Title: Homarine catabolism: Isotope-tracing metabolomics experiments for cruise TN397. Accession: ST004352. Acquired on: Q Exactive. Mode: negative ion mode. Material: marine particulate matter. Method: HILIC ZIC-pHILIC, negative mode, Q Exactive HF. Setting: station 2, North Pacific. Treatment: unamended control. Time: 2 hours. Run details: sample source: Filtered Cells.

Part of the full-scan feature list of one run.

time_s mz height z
360 109.9410 4.8e4 -
361 139.9373 7.0e4 -
362 154.0614 6.0e4 -
362 308.0484 5.6e4 -
362 201.0890 4.7e4 -
362 119.0434 4.5e4 -
363 211.9120 4.5e4 -
365 185.0827 1.6e5 -
365 146.0464 1.2e5 -
365 228.0889 7.9e4 -
365 227.1048 7.3e4 -
365 93.0276 6.9e4 -
365 131.0435 6.8e4 -
365 134.0544 6.6e4 -
365 172.0702 6.0e4 -
365 93.0196 5.4e4 -
365 187.0983 5.3e4 -
365 103.0291 5.0e4 -
365 124.0341 4.8e4 -
365 189.0889 4.5e4 -
365 152.0380 7.5e4 -
365 115.0139 5.8e4 -
365 311.1690 5.4e4 -
365 176.0935 5.1e4 -
365 154.9467 4.4e4 -
367 213.0892 1.5e5 -
367 155.0355 9.4e4 -
367 293.1766 8.4e4 -
367 176.0824 8.2e4 -
367 211.0735 5.7e4 -
367 336.3278 5.7e4 -
368 96.9763 3.5e5 -
370 91.0390 4.0e5 -
370 98.9657 2.1e5 -
371 213.0893 1.1e5 -
371 218.1049 6.1e4 -
372 164.0572 5.9e4 -
372 137.0541 5.6e4 -
372 237.0893 5.3e4 -
372 149.0541 4.9e4 -
373 152.0016 1.2e5 -
375 98.9657 2.1e5 -
375 159.0768 8.9e4 -
375 248.7664 6.8e4 -
375 77.9685 5.5e4 -
375 115.0058 6.1e4 -
375 211.9122 4.8e4 -
376 108.0323 4.6e4 -
378 191.0569 5.6e4 -
379 136.0395 5.3e5 -
379 172.0068 2.0e5 -
379 171.1384 7.5e4 -
379 112.0142 5.9e4 -
379 157.0115 5.7e4 -
380 61.0174 4.8e5 -
380 98.9657 2.4e5 -
380 117.0196 8.1e4 -
380 159.0305 4.4e4 -
381 123.0303 6.4e4 -
382 169.0513 7.0e4 -
382 122.0544 6.6e4 -
384 61.0014 3.0e5 -
384 92.0495 1.3e5 -
385 214.0808 9.7e4 -
385 117.0911 5.8e4 -
386 96.0444 6.4e4 -
386 96.9763 3.3e5 -
386 148.0702 4.5e4 -
387 199.1701 6.2e4 -
387 129.0549 5.0e4 -
387 215.0095 4.7e4 -
388 61.0270 1.0e5 -
388 251.0787 9.3e4 -
388 154.9466 7.6e4 -
389 202.0732 2.2e5 -
389 68.0243 8.8e4 -
389 117.0197 8.3e4 -
389 137.0459 8.1e4 -
389 176.0573 7.8e4 -
389 110.0713 7.0e4 -
389 169.0513 6.7e4 -
389 108.0323 6.4e4 -
389 243.1000 5.6e4 -
389 158.0545 5.2e4 -
389 107.0604 4.7e4 -
390 213.0891 1.2e5 -
390 146.0464 7.7e4 -
390 227.1049 5.7e4 -
390 227.2018 4.7e4 -
391 96.0193 5.7e4 -
391 200.0573 5.0e4 -
391 135.0192 4.9e4 -
391 164.0652 4.7e4 -
392 118.9410 6.2e4 -
392 221.1544 5.3e4 -
393 111.0190 3.5e5 -
394 132.0195 6.1e4 -
394 141.0297 5.2e4 -
394 218.1049 4.6e4 -
394 149.0542 4.5e4 -
